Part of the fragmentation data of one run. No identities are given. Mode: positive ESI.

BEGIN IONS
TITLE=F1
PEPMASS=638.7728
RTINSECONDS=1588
421.233 49
451.216 39
465.230 43
466.225 53
480.222 28
493.229 37
493.260 40
503.245 97
507.268 36
508.278 28
514.230 32
520.245 31
521.249 92
522.260 76
522.742 30
535.267 98
536.284 32
537.251 46
543.256 29
550.236 33
551.269 36
551.760 37
552.275 96
553.271 34
563.258 29
564.757 31
565.249 49
580.254 29
581.278 90
582.280 37
592.234 33
594.769 56
595.267 41
621.261 35
623.279 48
638.772 100
END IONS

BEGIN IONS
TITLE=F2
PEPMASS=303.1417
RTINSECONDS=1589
77.040 7
132.001 9
138.079 8
173.064 8
185.071 7
187.058 7
193.076 10
194.067 8
197.124 7
199.076 8
200.085 11
205.079 10
207.079 8
209.094 8
212.079 7
213.072 13
215.095 8
220.081 14
222.094 8
228.116 7
234.848 8
236.112 36
237.117 44
243.118 100
244.120 26
252.122 21
252.156 11
257.115 8
264.130 7
273.130 29
274.126 9
END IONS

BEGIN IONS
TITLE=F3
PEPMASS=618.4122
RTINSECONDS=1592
81.069 2
95.084 3
96.089 3
105.070 2
107.085 2
110.104 2
123.115 4
125.113 2
137.058 3
147.115 2
151.073 2
163.147 2
164.068 3
177.053 3
188.071 2
200.069 7
201.071 2
262.221 2
308.126 6
318.113 4
321.102 2
323.116 3
324.124 2
335.262 2
336.122 65
336.174 2
337.127 17
338.121 2
545.258 8
546.259 2
573.249 5
600.394 4
601.404 3
605.279 7
616.505 20
618.416 100
END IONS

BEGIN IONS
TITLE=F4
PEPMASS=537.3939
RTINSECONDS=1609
73.046 32
87.045 8
89.061 10
95.086 7
139.041 7
139.076 12
140.080 11
143.144 8
147.065 32
149.044 12
150.044 9
155.177 9
167.060 11
207.035 7
221.083 8
223.079 9
225.043 15
239.095 10
281.051 47
282.049 10
282.279 7
283.044 21
284.043 7
284.289 8
291.125 7
299.064 10
301.045 8
326.967 17
341.020 8
342.997 9
454.144 8
479.474 8
503.091 8
519.136 12
520.141 14
537.397 100
END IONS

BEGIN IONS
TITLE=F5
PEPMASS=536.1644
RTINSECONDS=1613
73.047 22
91.057 12
93.036 5
97.102 4
105.071 4
145.026 8
147.066 30
149.045 17
166.069 4
167.054 11
168.057 6
169.055 5
207.031 6
219.964 4
221.086 11
223.068 10
225.046 4
239.096 8
281.050 100
282.051 18
282.084 5
283.031 6
299.060 26
300.062 6
301.063 5
326.967 6
344.972 5
359.031 5
415.034 5
450.246 6
503.106 22
504.101 13
504.481 4
505.100 6
519.134 10
520.148 4
END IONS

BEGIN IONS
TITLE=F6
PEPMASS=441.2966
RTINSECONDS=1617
70.065 8
81.070 8
83.085 12
89.059 15
95.031 11
105.069 24
107.084 22
108.099 7
109.100 7
121.100 10
123.083 8
123.116 12
125.084 10
135.118 11
148.122 9
154.167 8
159.120 9
163.107 8
163.151 10
173.138 7
189.164 20
203.188 9
205.157 9
207.177 8
235.211 8
240.234 9
241.232 9
246.238 10
266.171 8
270.245 10
300.165 7
301.260 8
421.354 7
423.364 18
439.361 16
441.297 100
END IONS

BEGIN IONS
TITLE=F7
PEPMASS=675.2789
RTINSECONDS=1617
73.025 16
77.038 13
95.047 14
109.100 10
114.060 11
167.069 8
195.072 10
213.112 10
227.189 11
303.112 8
315.225 15
448.162 9
486.242 13
498.205 9
511.202 8
513.188 17
515.250 10
529.262 19
555.232 9
564.261 9
565.282 25
566.034 10
566.285 44
574.246 9
575.252 10
583.234 14
584.235 45
585.241 14
587.267 63
588.263 65
588.317 10
589.267 9
590.276 16
625.308 8
644.246 12
675.281 100
END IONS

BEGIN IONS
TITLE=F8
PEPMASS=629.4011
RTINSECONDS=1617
73.047 10
83.084 6
87.058 8
95.087 6
97.065 9
111.114 5
123.105 7
137.132 6
151.151 5
167.071 12
201.025 7
205.159 6
207.033 12
208.032 6
219.102 6
223.064 13
225.040 5
267.001 9
281.268 5
282.056 6
283.266 7
298.084 7
299.083 7
300.074 5
301.099 8
306.221 12
371.097 9
372.100 10
402.987 7
430.092 8
516.242 7
542.235 6
544.428 6
614.328 7
627.504 10
629.403 100
END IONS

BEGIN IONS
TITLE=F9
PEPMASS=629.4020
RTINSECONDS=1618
73.045 11
84.041 6
89.059 16
90.062 5
96.089 8
165.095 4
171.129 7
177.053 9
200.068 8
207.034 7
223.066 19
224.058 6
225.060 11
237.028 6
266.999 15
286.011 8
299.065 5
299.084 5
336.122 5
338.300 6
344.007 6
355.082 4
356.068 8
371.104 7
371.233 4
372.100 5
373.102 5
389.112 4
416.250 4
445.126 6
559.451 4
593.469 5
600.387 5
614.375 7
627.501 5
629.401 100
END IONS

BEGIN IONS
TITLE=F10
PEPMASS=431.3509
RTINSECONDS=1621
57.070 28
71.086 18
79.053 7
81.069 14
85.101 13
95.086 9
97.099 11
119.084 7
135.080 9
136.088 7
137.059 32
137.098 10
149.096 9
151.075 51
152.080 7
163.112 9
164.087 10
165.053 25
165.090 94
166.093 19
167.070 100
173.129 8
175.076 7
177.090 11
181.085 19
189.092 15
191.106 10
201.126 7
203.108 9
207.100 29
217.123 7
219.136 7
249.148 9
413.337 11
429.371 34
431.354 56
END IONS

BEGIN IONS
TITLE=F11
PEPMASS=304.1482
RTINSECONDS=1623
57.069 5
91.057 5
106.063 3
169.087 3
171.091 3
174.067 3
179.067 4
180.070 4
182.084 5
185.060 3
186.068 3
187.080 6
193.076 10
194.083 8
195.092 3
199.063 3
200.084 16
201.086 6
207.091 6
208.100 7
214.077 4
215.088 4
230.133 4
236.741 3
237.119 100
238.124 11
244.129 16
249.120 6
258.126 5
265.135 3
274.140 13
279.991 3
END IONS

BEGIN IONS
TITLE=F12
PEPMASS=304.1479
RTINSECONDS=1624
113.060 2
135.055 2
163.084 2
166.065 5
167.064 2
169.071 2
178.064 4
180.069 5
193.077 16
194.089 2
194.099 3
200.084 14
201.092 7
207.093 12
208.101 5
210.115 2
214.078 2
215.090 2
221.110 2
222.101 3
230.127 3
235.127 4
236.119 2
237.120 100
238.124 7
243.871 2
244.129 32
244.160 3
249.122 2
258.124 18
260.136 3
265.138 3
266.145 3
274.139 7
275.137 4
END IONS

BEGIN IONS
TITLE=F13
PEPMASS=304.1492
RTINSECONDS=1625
173.064 2
180.072 2
187.084 2
193.074 4
194.082 5
199.080 2
200.083 9
201.089 2
205.073 4
207.089 7
208.099 4
214.099 3
215.103 4
221.088 4
230.131 2
237.120 100
238.123 7
244.127 26
249.120 3
258.125 8
274.141 3
END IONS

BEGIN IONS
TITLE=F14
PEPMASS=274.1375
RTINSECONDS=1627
57.072 9
89.061 3
95.085 7
145.076 5
145.102 8
155.082 4
157.074 4
158.051 7
167.065 7
181.088 4
182.080 4
183.074 7
186.068 8
187.079 7
192.063 9
193.123 8
194.098 9
195.095 8
201.081 5
207.088 8
215.107 8
217.092 5
219.136 6
219.259 7
220.091 5
228.090 6
234.098 7
236.094 8
237.119 100
238.125 6
243.091 6
244.119 5
247.080 7
249.119 10
256.093 5
271.123 6
END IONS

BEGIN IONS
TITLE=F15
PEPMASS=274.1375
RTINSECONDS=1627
69.046 10
79.054 8
113.072 6
115.049 9
133.080 6
142.061 10
145.068 8
147.096 6
147.121 7
153.046 10
156.948 7
179.069 8
180.080 16
181.060 9
181.082 8
186.072 11
192.066 5
193.075 5
199.077 8
200.082 8
207.069 7
215.113 13
219.083 6
221.084 5
223.128 19
227.091 8
233.102 5
234.101 10
236.963 4
237.120 100
237.268 6
238.123 18
245.106 10
257.109 8
258.137 5
END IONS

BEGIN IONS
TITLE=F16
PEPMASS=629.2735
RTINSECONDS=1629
60.053 7
95.085 8
97.102 6
134.060 7
147.084 5
153.089 5
170.884 8
203.186 7
237.964 6
328.317 4
336.121 7
355.077 4
404.127 9
484.239 7
491.242 6
506.721 5
524.767 5
543.257 6
581.276 6
593.316 5
626.951 3
627.395 10
627.475 6
629.276 100
END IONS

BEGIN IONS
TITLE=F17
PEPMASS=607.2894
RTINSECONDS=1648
132.971 4
141.964 4
202.069 3
250.107 3
333.704 3
353.839 3
430.464 3
447.217 4
449.202 3
450.239 3
453.401 5
459.214 3
460.160 3
460.228 18
461.233 10
462.221 3
463.535 3
466.219 3
477.223 3
478.253 3
491.210 3
492.703 4
502.864 4
505.222 9
515.773 4
546.222 3
547.267 53
547.379 3
548.275 19
561.207 5
563.267 3
563.625 3
564.242 4
575.261 4
579.293 5
607.296 100
END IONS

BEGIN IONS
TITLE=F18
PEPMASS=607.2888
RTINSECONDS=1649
85.117 4
109.109 4
172.862 3
191.997 4
353.008 4
355.228 4
398.156 3
404.213 3
428.496 4
431.184 4
432.199 3
432.226 3
434.239 7
437.182 3
445.241 4
447.217 9
447.297 3
448.219 3
459.216 4
460.226 13
461.228 20
462.243 8
473.241 4
477.225 3
487.255 4
505.227 8
506.257 3
518.238 4
519.250 5
547.140 3
547.268 46
548.266 17
549.273 7
578.264 4
579.255 7
607.294 100
END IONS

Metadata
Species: Nepenthes x ventrata
Instrument: Bruker Daltonics maXis series
Method: concentrated injection, positive mode
Treatment: fed Drosophila melanogaster
Extract: polar (methanol buffer)
Material: leaf blade
Time: 72 h
Data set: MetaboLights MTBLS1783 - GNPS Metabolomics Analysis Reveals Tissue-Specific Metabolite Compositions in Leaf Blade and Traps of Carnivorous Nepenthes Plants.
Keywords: GNPS Metabolomics MetaboLights
